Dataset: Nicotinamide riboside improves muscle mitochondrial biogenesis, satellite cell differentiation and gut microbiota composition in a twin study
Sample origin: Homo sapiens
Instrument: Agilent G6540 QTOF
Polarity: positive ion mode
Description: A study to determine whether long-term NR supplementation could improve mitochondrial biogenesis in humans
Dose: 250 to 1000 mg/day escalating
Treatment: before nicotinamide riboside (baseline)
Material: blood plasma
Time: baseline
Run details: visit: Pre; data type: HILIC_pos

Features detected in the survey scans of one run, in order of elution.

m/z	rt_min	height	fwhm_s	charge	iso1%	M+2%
556.858	4.96	1.2e3	10	-	-	-
288.290	4.96	1.1e3	10	-	-	-
626.845	4.96	4.3e2	10	-	-	-
468.388	4.97	1.5e3	51	-	-	-
377.325	4.97	6.5e2	10	-	-	-
208.133	4.97	4.2e2	14	-	-	-
218.920	4.98	7.9e2	10	-	-	-
707.489	4.98	5.2e2	14	1	54	-
682.803	4.98	4.0e2	4	-	-	-
216.922	4.99	1.9e3	11	-	-	-
413.265	4.99	1.2e3	15	1	43	-
105.954	4.99	1.1e3	4	-	-	-
199.129	4.99	6.3e2	9	-	-	-
295.211	4.99	5.0e2	13	-	-	-
428.381	4.99	4.5e2	9	-	-	-
365.345	4.99	4.4e2	4	-	-	-
450.316	5.00	5.0e2	5	-	-	-
513.418	5.00	4.6e2	18	-	-	-
266.222	5.00	4.6e2	11	-	-	-
679.509	5.00	4.2e2	16	-	-	-
215.135	5.01	6.2e2	7	-	-	-
452.394	5.03	1.2e3	89	-	-	-
212.999	5.04	3.3e3	5	-	-	-
570.456	5.04	1.5e3	52	-	-	-
556.440	5.04	1.0e3	13	-	-	-
281.196	5.04	5.1e2	16	-	-	-
203.059	5.04	5.1e2	5	-	-	-
484.948	5.04	5.0e2	4	-	-	-
425.364	5.04	4.5e2	8	-	-	-
280.987	5.05	2.4e3	4	-	-	-
403.008	5.05	2.3e3	2	-	-	-
129.102	5.05	9.2e2	2	-	-	-
251.184	5.05	7.2e2	10	-	-	-
351.328	5.05	5.9e2	7	-	-	-
256.172	5.05	5.2e2	9	-	-	-
139.048	5.05	4.8e2	6	-	-	-
538.983	5.05	4.7e2	3	-	-	-
156.076	5.05	4.7e2	2	-	-	-
338.341	5.06	1.8e3	15	-	-	-
348.973	5.06	1.1e3	3	-	-	-
270.958	5.06	9.8e2	4	-	-	-
234.981	5.06	8.6e2	4	-	-	-
541.444	5.06	4.3e2	13	-	-	-
382.378	5.07	8.8e2	11	-	-	-
584.474	5.07	8.1e2	19	-	-	-
435.320	5.07	6.1e2	9	-	-	-
289.291	5.07	5.1e2	5	-	-	-
158.065	5.07	4.3e2	5	-	-	-
250.178	5.08	1.0e3	20	-	-	-
209.139	5.08	5.1e2	4	-	-	-
308.293	5.09	7.0e2	24	-	-	-
339.345	5.09	6.1e2	11	-	-	-
209.137	5.09	5.7e2	20	-	-	-
227.168	5.09	5.6e2	8	-	-	-
195.185	5.09	4.0e2	9	-	-	-
241.155	5.10	2.0e3	22	-	-	-
180.049	5.10	1.2e3	3	-	-	-
284.910	5.10	7.8e2	26	-	-	-
237.168	5.10	7.5e2	25	-	-	-
311.313	5.10	5.8e2	9	-	-	-
157.169	5.10	4.1e2	12	-	-	-
140.068	5.11	1.8e3	5	-	-	-
55.054	5.11	9.2e2	3	-	-	-
122.054	5.11	5.6e2	20	-	-	-
148.097	5.12	2.8e3	3	-	-	-
298.024	5.12	1.5e3	4	-	-	-
215.139	5.12	8.9e2	13	-	-	-
366.012	5.12	7.2e2	3	-	-	-
384.346	5.12	5.1e2	26	-	-	-
381.339	5.12	5.0e2	15	-	-	-
344.226	5.12	4.7e2	7	-	-	-
664.454	5.12	4.5e2	9	-	-	-
200.069	5.13	1.2e3	3	-	-	-
780.529	5.13	4.0e2	2	-	-	-
158.964	5.14	3.4e3	4	-	-	-
296.009	5.14	2.8e3	3	-	-	-
297.079	5.14	2.3e3	2	-	-	-
228.022	5.14	1.8e3	3	-	-	-
363.995	5.14	1.3e3	4	-	-	-
60.081	5.14	1.1e3	4	-	-	-
103.039	5.14	8.3e2	4	-	-	-
364.340	5.14	7.9e2	32	-	-	-
125.020	5.14	7.8e2	3	-	-	-
412.996	5.14	7.2e2	2	-	-	-
82.944	5.14	6.5e2	7	-	-	-
425.368	5.14	5.3e2	14	-	-	-
569.027	5.14	5.1e2	3	-	-	-
243.287	5.14	5.0e2	13	-	-	-
154.026	5.15	1.8e3	3	-	-	-
359.123	5.15	1.3e3	5	1	25	-
431.982	5.15	6.8e2	3	-	-	-
386.123	5.15	5.9e2	4	-	-	-
599.232	5.15	4.7e2	4	-	-	-
430.160	5.16	1.8e3	5	1	27	-
217.106	5.16	6.1e2	16	-	-	-
628.495	5.16	4.7e2	24	-	-	-
245.073	5.17	2.0e3	4	-	-	-
160.107	5.17	9.9e2	2	-	-	-
227.174	5.17	7.2e2	12	-	-	-
265.116	5.18	5.2e2	9	-	-	-
424.362	5.19	1.4e3	25	-	-	-
527.433	5.19	6.2e2	32	-	-	-
284.294	5.20	1.4e3	4	-	-	-
469.393	5.20	4.5e2	23	-	-	-
237.231	5.20	4.5e2	23	-	-	-
239.148	5.21	1.2e3	29	-	-	-
193.142	5.21	7.9e2	12	-	-	-
382.377	5.21	7.7e2	10	-	-	-
663.452	5.21	6.8e2	12	-	-	-
707.488	5.22	4.9e2	9	-	-	-
111.056	5.22	4.8e2	7	-	-	-
336.313	5.22	4.3e2	7	-	-	-
199.131	5.22	4.3e2	4	-	-	-
130.086	5.23	2.5e3	4	-	-	-
600.468	5.23	5.9e2	42	-	-	-
243.289	5.24	6.3e2	5	-	-	-
205.068	5.25	1.2e3	3	-	-	-
223.154	5.25	8.8e2	10	-	-	-
225.131	5.25	5.5e2	6	-	-	-
435.320	5.25	5.0e2	10	-	-	-
151.096	5.26	2.6e3	54	-	-	-
109.076	5.26	4.5e2	27	-	-	-
140.068	5.27	1.7e3	14	1	19	-
408.368	5.27	1.2e3	32	1	38	-
512.413	5.27	1.1e3	45	-	-	-
212.147	5.27	9.4e2	26	-	-	-
196.126	5.27	4.9e2	10	-	-	-
559.512	5.27	4.5e2	10	-	-	-
198.127	5.28	2.1e3	31	-	-	-
513.418	5.28	6.9e2	3	-	-	-
334.137	5.28	4.9e2	10	-	-	-
413.265	5.29	1.7e3	23	-	-	-
173.078	5.29	1.4e3	13	-	-	-
600.462	5.29	6.7e2	8	-	-	-
128.081	5.29	4.7e2	17	-	-	-
414.268	5.30	9.1e2	6	-	-	-
457.161	5.30	5.4e2	5	-	-	-
431.166	5.30	4.8e2	4	-	-	-
453.397	5.30	4.5e2	7	-	-	-
199.128	5.31	6.7e2	7	-	-	-
156.114	5.31	4.9e2	13	-	-	-
143.082	5.32	8.1e2	4	-	-	-
288.088	5.32	5.0e2	20	-	-	-
446.131	5.32	4.9e2	5	-	-	-
569.377	5.32	4.8e2	6	-	-	-
644.490	5.32	4.4e2	9	-	-	-
360.124	5.32	4.2e2	6	-	-	-
123.044	5.33	1.9e3	3	-	-	-
222.112	5.33	1.1e3	26	-	-	-
599.235	5.33	9.7e2	7	1	26	-
119.050	5.33	9.1e2	3	-	-	-
432.163	5.33	8.0e2	3	-	-	-
143.118	5.33	6.6e2	7	-	-	-
295.211	5.34	7.0e2	21	-	-	-
472.172	5.34	6.5e2	10	-	-	-
148.097	5.34	6.2e2	2	-	-	-
222.035	5.34	6.1e2	2	-	-	-
572.235	5.34	4.8e2	3	-	-	-
528.196	5.34	4.7e2	18	-	-	-
198.158	5.34	4.3e2	22	-	-	-
281.193	5.34	4.0e2	4	-	-	-
430.160	5.35	2.8e3	18	-	-	-
416.144	5.35	1.1e3	7	-	-	-
412.085	5.35	4.9e2	14	-	-	-
497.422	5.35	4.9e2	19	-	-	-
360.128	5.35	4.6e2	5	-	-	-
403.148	5.35	4.2e2	7	-	-	-
376.297	5.36	8.3e2	8	-	-	-
615.485	5.36	5.5e2	16	-	-	-
132.102	5.37	3.4e3	4	-	-	-
406.327	5.37	1.2e3	18	-	-	-
155.083	5.37	5.6e2	6	-	-	-
276.145	5.38	2.4e3	4	-	-	-
483.407	5.38	8.5e2	4	-	-	-
79.990	5.38	7.1e2	22	-	-	-
114.055	5.38	7.0e2	13	-	-	-
131.162	5.38	4.0e2	18	-	-	-
276.143	5.39	2.2e3	5	-	-	-
196.127	5.39	7.0e2	9	-	-	-
224.096	5.39	6.5e2	12	-	-	-
157.171	5.39	4.9e2	4	-	-	-
208.133	5.39	4.8e2	10	-	-	-
386.124	5.40	1.2e3	20	-	-	-
56.049	5.40	1.0e3	13	-	-	-
226.159	5.40	8.7e2	31	-	-	-
330.096	5.40	6.4e2	6	-	-	-
65.018	5.40	4.1e2	4	-	-	-
143.081	5.41	8.9e2	4	-	-	-
145.050	5.41	5.5e2	9	-	-	-
289.072	5.41	5.2e2	9	-	-	-
205.154	5.41	5.0e2	7	-	-	-
240.095	5.41	4.7e2	3	-	-	-
265.116	5.41	4.4e2	8	-	-	-
221.026	5.42	2.0e3	11	-	-	-
220.030	5.42	1.7e3	12	-	-	-
187.057	5.42	5.8e2	6	-	-	-
310.128	5.42	5.6e2	9	-	-	-
388.354	5.42	5.6e2	13	-	-	-
394.164	5.42	4.2e2	10	-	-	-
457.157	5.42	4.0e2	11	-	-	-
